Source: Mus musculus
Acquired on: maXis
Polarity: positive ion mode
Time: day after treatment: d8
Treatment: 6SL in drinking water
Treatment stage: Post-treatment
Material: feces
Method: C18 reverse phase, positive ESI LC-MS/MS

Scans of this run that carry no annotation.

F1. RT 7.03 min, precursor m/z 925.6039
131.073; 1
143.109; 1
212.788; 1
255.297; 1
301.141; 10
302.142; 3
632.342; 1
644.016; 1
705.869; 1
853.580; 3
854.584; 2
921.325; 1
922.004; 2
925.605; 100

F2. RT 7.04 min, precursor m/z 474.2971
81.069; 5
107.087; 6
149.134; 6
163.074; 8
165.089; 6
201.094; 15
297.061; 5
373.140; 6
399.779; 7
427.224; 7
438.286; 45
438.788; 22
439.290; 8
474.298; 100

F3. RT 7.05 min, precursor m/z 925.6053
301.139; 8
302.142; 3
455.182; 2
569.372; 2
627.294; 2
631.419; 2
644.009; 2
794.607; 2
853.583; 2
854.586; 2
922.005; 2
923.001; 2
923.012; 2
925.606; 100

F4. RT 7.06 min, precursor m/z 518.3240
143.122; 5
147.114; 6
184.071; 5
187.084; 4
240.152; 7
257.149; 4
277.210; 5
317.152; 5
331.216; 5
375.204; 9
482.317; 6
482.812; 4
489.321; 7
518.324; 100

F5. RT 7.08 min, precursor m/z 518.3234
123.119; 8
134.103; 6
183.114; 6
233.119; 6
237.193; 7
239.100; 6
251.022; 8
345.247; 10
450.252; 6
482.309; 6
482.805; 8
515.310; 10
515.360; 9
518.323; 100

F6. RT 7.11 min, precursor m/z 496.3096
155.011; 12
160.118; 6
179.109; 8
331.172; 8
339.227; 8
357.230; 8
430.302; 6
449.250; 9
450.276; 6
467.295; 7
467.807; 9
468.311; 7
493.288; 8
496.311; 100

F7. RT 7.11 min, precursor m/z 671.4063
105.077; 11
131.070; 14
135.124; 10
327.256; 10
357.221; 13
379.303; 10
434.315; 10
583.393; 100
583.887; 70
584.396; 33
655.430; 11
668.394; 16
669.415; 12
671.403; 23

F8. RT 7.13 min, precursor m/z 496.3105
98.983; 5
99.082; 6
281.147; 6
331.168; 9
339.121; 6
339.218; 9
369.029; 6
384.166; 5
447.307; 5
467.305; 12
478.971; 5
479.347; 5
494.341; 6
496.309; 100

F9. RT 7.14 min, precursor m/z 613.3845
116.059; 4
117.093; 4
241.154; 6
284.159; 4
301.143; 5
335.124; 8
479.306; 6
552.727; 4
577.375; 61
577.463; 4
577.876; 45
578.372; 11
611.349; 6
613.385; 100

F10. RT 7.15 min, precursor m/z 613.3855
131.070; 7
301.149; 5
303.137; 4
331.221; 4
332.224; 4
335.121; 5
337.108; 4
577.373; 40
577.875; 34
578.377; 14
578.871; 4
610.377; 4
611.362; 4
613.383; 100

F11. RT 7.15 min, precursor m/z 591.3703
115.077; 5
131.068; 4
201.172; 4
205.158; 4
223.136; 4
301.141; 4
345.181; 4
533.343; 5
555.360; 35
555.862; 41
556.368; 6
556.864; 5
589.384; 4
591.369; 100

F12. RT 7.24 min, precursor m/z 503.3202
111.120; 3
145.069; 3
180.073; 4
220.164; 3
316.178; 4
345.195; 5
439.289; 4
467.307; 53
467.571; 4
467.810; 31
468.316; 9
468.811; 6
486.361; 3
503.318; 100

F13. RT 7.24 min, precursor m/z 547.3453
103.043; 5
104.107; 4
117.092; 4
175.132; 4
184.073; 11
375.198; 7
511.333; 8
511.835; 6
512.334; 4
512.836; 4
518.346; 8
518.849; 5
519.838; 4
547.346; 100

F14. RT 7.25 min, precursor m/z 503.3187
109.099; 4
131.070; 6
175.151; 4
181.048; 3
223.127; 6
385.217; 3
438.282; 4
447.301; 3
467.307; 64
467.812; 27
468.311; 9
468.809; 4
500.331; 5
503.318; 100

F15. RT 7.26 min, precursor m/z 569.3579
87.050; 2
103.037; 3
137.105; 3
175.131; 3
361.187; 2
419.217; 2
511.343; 4
533.341; 5
533.841; 2
534.361; 2
540.362; 7
540.861; 6
567.299; 2
569.357; 100

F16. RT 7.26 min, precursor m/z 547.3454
157.135; 3
184.074; 12
259.114; 5
345.241; 3
356.219; 3
375.199; 3
381.188; 2
399.207; 2
491.290; 2
511.339; 8
511.833; 4
518.339; 4
518.844; 3
547.344; 100

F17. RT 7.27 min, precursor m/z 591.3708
103.037; 4
223.171; 4
279.189; 5
293.177; 5
303.220; 5
321.241; 8
405.208; 5
521.916; 4
555.314; 5
555.862; 5
562.374; 15
562.875; 5
589.376; 6
591.372; 100

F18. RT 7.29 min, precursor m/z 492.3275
131.069; 100
161.131; 31
255.153; 30
313.199; 48
321.207; 50
339.220; 77
340.223; 36
355.224; 28
357.231; 58
373.224; 54
385.217; 31
403.234; 39
447.283; 29
490.305; 41

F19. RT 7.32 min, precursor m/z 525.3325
87.043; 5
88.046; 3
123.081; 3
184.076; 12
221.146; 3
253.202; 3
320.195; 3
417.004; 3
481.367; 6
482.368; 12
489.320; 4
496.325; 7
496.831; 4
525.331; 100

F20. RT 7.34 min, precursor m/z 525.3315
104.109; 3
184.074; 8
223.124; 3
252.146; 3
313.170; 3
352.227; 3
455.337; 5
463.783; 3
481.363; 9
482.367; 10
485.957; 3
496.320; 9
496.829; 5
525.332; 100

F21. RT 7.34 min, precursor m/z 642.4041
117.090; 7
131.071; 6
321.234; 5
339.224; 8
340.242; 5
346.270; 6
358.297; 5
606.390; 44
606.891; 29
607.397; 26
607.891; 14
639.404; 6
640.419; 6
642.405; 100

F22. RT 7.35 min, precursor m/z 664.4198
117.096; 4
207.100; 5
347.212; 4
347.275; 4
385.213; 5
485.751; 5
498.363; 4
628.410; 31
628.910; 21
629.412; 8
630.425; 4
661.464; 5
662.467; 10
664.418; 100

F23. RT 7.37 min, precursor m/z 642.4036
319.222; 5
321.239; 27
343.222; 58
344.227; 12
346.270; 34
347.227; 6
347.275; 8
355.204; 5
606.397; 33
606.898; 27
607.395; 7
607.889; 5
640.413; 7
642.405; 100

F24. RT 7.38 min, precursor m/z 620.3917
297.243; 7
321.240; 100
322.242; 25
331.952; 8
393.971; 15
415.975; 11
475.995; 10
477.990; 21
540.005; 33
558.016; 12
584.381; 28
584.881; 20
585.382; 9
620.390; 55

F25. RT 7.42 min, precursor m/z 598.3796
131.069; 10
131.090; 5
208.062; 5
301.140; 7
311.250; 8
313.201; 8
321.237; 11
562.368; 53
562.870; 22
563.370; 14
563.878; 8
569.370; 6
569.887; 5
598.378; 100

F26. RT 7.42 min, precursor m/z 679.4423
89.060; 4
95.089; 3
117.091; 11
175.132; 3
195.139; 4
261.222; 4
267.107; 4
279.229; 8
280.230; 5
346.227; 4
423.214; 4
676.411; 4
677.448; 9
679.441; 100

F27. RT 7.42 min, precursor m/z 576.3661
108.086; 5
119.068; 4
131.068; 7
145.105; 4
175.134; 5
177.122; 5
202.112; 4
301.140; 7
317.152; 4
540.355; 42
540.856; 21
541.364; 11
549.344; 4
576.368; 100

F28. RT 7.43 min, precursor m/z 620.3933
289.944; 12
321.239; 13
331.953; 9
351.966; 7
393.969; 20
395.969; 7
413.977; 8
455.985; 16
475.994; 11
477.986; 22
540.004; 55
558.015; 17
584.882; 9
620.391; 100

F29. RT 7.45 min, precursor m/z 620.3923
321.238; 8
331.957; 7
393.970; 10
413.979; 11
415.974; 7
455.986; 12
477.993; 16
540.006; 36
541.015; 7
558.021; 8
584.374; 11
584.879; 9
591.898; 8
620.392; 100

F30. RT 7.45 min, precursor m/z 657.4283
279.234; 3
314.207; 4
343.215; 3
346.261; 4
357.237; 5
371.242; 3
435.995; 3
592.398; 5
595.368; 4
650.386; 4
654.387; 6
655.339; 4
655.422; 4
657.429; 100

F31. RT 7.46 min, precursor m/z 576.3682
87.045; 3
99.079; 7
108.086; 3
147.044; 3
317.157; 4
321.239; 3
357.199; 3
375.265; 4
540.352; 26
540.860; 6
541.353; 6
543.091; 3
559.337; 3
576.365; 100

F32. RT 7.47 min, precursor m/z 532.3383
105.071; 3
110.098; 5
131.077; 5
194.101; 6
344.838; 4
389.250; 3
408.712; 3
465.291; 4
467.313; 5
496.329; 80
496.835; 27
496.888; 4
497.328; 16
532.338; 100

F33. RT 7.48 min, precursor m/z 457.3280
91.059; 14
125.050; 13
131.091; 14
145.101; 17
152.052; 13
161.131; 17
165.093; 29
175.146; 19
231.208; 17
343.224; 16
347.153; 20
350.851; 15
455.341; 32
457.326; 100

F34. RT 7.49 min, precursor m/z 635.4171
90.981; 6
147.121; 5
161.131; 7
301.152; 6
322.275; 6
322.887; 9
327.229; 7
333.237; 11
355.218; 6
368.205; 5
449.240; 6
632.884; 5
633.410; 11
635.415; 100

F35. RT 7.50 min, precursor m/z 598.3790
123.045; 2
301.140; 3
311.257; 2
361.178; 2
371.236; 2
389.250; 2
419.222; 2
562.370; 3
563.369; 2
569.377; 5
569.874; 5
595.457; 2
596.462; 2
598.379; 100

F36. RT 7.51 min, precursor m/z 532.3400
201.098; 7
221.012; 5
260.135; 7
345.188; 6
371.238; 5
389.250; 5
403.225; 5
467.808; 7
496.328; 80
496.831; 59
497.329; 30
497.838; 5
504.318; 5
532.338; 100

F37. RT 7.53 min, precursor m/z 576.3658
79.066; 2
108.084; 3
115.048; 2
132.098; 2
175.133; 2
301.139; 2
317.158; 2
433.283; 2
491.279; 2
540.358; 2
541.357; 2
547.358; 14
547.865; 4
576.365; 100

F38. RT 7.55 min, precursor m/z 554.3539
93.068; 3
103.042; 3
105.081; 4
131.083; 4
159.985; 3
175.130; 3
313.216; 4
389.222; 6
429.169; 3
455.350; 3
525.350; 8
525.851; 8
552.646; 3
554.351; 100

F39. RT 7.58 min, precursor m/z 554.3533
144.070; 2
205.073; 2
331.165; 3
339.195; 2
389.213; 4
389.252; 3
494.319; 3
516.355; 2
525.349; 8
525.855; 7
526.357; 5
527.353; 3
551.362; 3
554.352; 100

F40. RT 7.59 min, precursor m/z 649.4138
131.070; 6
175.135; 4
233.167; 5
337.213; 4
409.762; 4
487.326; 4
522.202; 4
613.399; 39
613.904; 25
614.407; 10
614.905; 4
647.337; 4
647.438; 5
649.411; 100

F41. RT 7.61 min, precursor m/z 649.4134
117.089; 4
131.069; 5
220.155; 4
227.145; 4
491.764; 3
584.888; 5
613.401; 23
613.901; 19
614.399; 9
614.908; 4
620.516; 3
646.430; 4
647.411; 8
649.414; 100

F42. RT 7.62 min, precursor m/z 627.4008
103.077; 4
110.031; 4
131.069; 10
327.224; 7
545.386; 6
591.387; 36
591.889; 27
592.393; 14
598.395; 6
598.897; 5
624.043; 7
624.378; 6
625.382; 10
627.398; 100

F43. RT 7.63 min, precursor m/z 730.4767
103.043; 3
115.074; 3
117.070; 2
117.090; 2
133.082; 3
134.082; 3
259.194; 3
641.434; 6
641.928; 8
646.478; 2
684.995; 2
727.473; 5
727.960; 3
730.475; 100

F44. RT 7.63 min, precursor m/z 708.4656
89.061; 2
108.082; 2
117.092; 3
157.138; 2
314.156; 2
331.204; 2
435.273; 2
482.772; 2
532.786; 2
614.406; 2
700.014; 2
705.448; 3
706.438; 3
708.464; 100

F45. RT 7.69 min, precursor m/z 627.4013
117.092; 2
131.068; 2
301.139; 2
317.177; 2
331.222; 2
348.289; 2
361.184; 2
591.390; 2
591.881; 2
598.392; 5
598.891; 3
599.400; 3
624.383; 2
627.402; 100

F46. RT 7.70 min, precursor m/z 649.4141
103.037; 2
117.092; 4
289.123; 2
332.225; 2
348.294; 2
405.206; 4
445.239; 2
591.725; 2
613.402; 3
620.410; 6
620.909; 4
621.415; 3
647.441; 3
649.416; 100

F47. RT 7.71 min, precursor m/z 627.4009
103.038; 1
117.092; 3
175.131; 1
303.139; 1
313.199; 1
317.180; 1
331.218; 3
335.192; 2
348.284; 1
419.227; 2
591.893; 1
598.394; 3
598.899; 3
627.401; 100

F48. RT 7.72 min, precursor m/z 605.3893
99.082; 2
255.155; 2
291.236; 1
301.138; 4
317.158; 3
331.225; 2
335.192; 2
375.199; 3
435.253; 1
576.384; 3
576.889; 4
602.379; 2
603.358; 1
605.388; 100

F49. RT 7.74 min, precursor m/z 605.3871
87.046; 2
165.090; 4
317.160; 1
331.221; 3
335.260; 2
375.197; 3
433.239; 2
547.351; 2
548.023; 1
569.374; 2
576.383; 5
576.887; 3
577.378; 2
605.387; 100

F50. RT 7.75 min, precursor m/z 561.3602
172.086; 5
190.984; 4
308.177; 4
400.360; 4
443.327; 5
489.993; 4
498.796; 6
525.352; 69
525.852; 30
525.921; 4
526.353; 11
526.857; 6
527.352; 6
561.361; 100

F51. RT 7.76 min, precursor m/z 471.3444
121.100; 6
138.101; 6
138.983; 7
160.058; 7
181.078; 6
192.173; 7
194.110; 7
233.070; 6
260.090; 6
315.348; 7
320.694; 6
321.274; 7
322.282; 6
471.342; 100

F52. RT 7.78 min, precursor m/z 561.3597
99.079; 7
108.084; 7
153.088; 7
250.102; 7
258.180; 7
301.886; 7
487.317; 7
503.328; 8
525.349; 72
525.850; 31
526.351; 11
557.312; 7
558.312; 9
561.361; 100

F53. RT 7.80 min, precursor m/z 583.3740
117.091; 2
201.157; 2
223.109; 2
295.194; 2
301.141; 3
313.200; 2
331.175; 2
331.220; 2
350.874; 2
554.373; 6
554.873; 4
555.365; 3
575.388; 2
583.373; 100

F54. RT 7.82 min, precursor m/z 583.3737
115.080; 2
157.098; 2
233.179; 2
255.157; 4
301.143; 2
313.205; 2
389.218; 2
447.250; 2
487.311; 2
528.003; 3
554.371; 9
554.869; 3
555.369; 3
583.373; 100

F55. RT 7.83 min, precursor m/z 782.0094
87.045; 4
133.087; 7
170.141; 5
177.111; 8
244.130; 5
323.187; 5
376.887; 4
692.473; 6
693.432; 5
716.487; 5
737.456; 5
739.439; 9
780.441; 4
782.009; 100

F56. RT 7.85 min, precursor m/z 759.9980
133.086; 2
135.002; 2
170.120; 3
291.229; 2
374.272; 2
447.294; 2
487.277; 3
574.422; 2
664.419; 5
670.951; 3
671.066; 3
703.142; 2
756.994; 2
759.998; 100

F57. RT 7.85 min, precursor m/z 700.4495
117.091; 4
118.100; 2
175.134; 2
305.172; 2
313.211; 2
319.151; 2
327.225; 4
373.229; 2
391.188; 2
447.246; 2
449.238; 3
664.444; 4
671.435; 7
700.446; 100

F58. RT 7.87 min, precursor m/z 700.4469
99.079; 2
108.085; 2
115.077; 3
117.089; 3
177.119; 2
327.229; 2
333.149; 2
378.335; 2
667.406; 2
671.440; 5
671.938; 4
672.450; 3
680.658; 2
700.448; 100

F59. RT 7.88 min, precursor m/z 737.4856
197.132; 3
233.180; 2
263.136; 4
389.241; 4
403.249; 2
488.331; 2
697.437; 2
698.438; 3
700.452; 4
733.940; 3
734.478; 2
735.463; 2
735.484; 2
737.484; 100

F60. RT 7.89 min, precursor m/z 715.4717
108.086; 2
175.133; 3
176.132; 2
306.276; 2
327.227; 3
429.280; 2
493.256; 2
508.833; 2
563.370; 2
653.401; 2
711.938; 3
712.438; 4
713.473; 4
715.472; 100
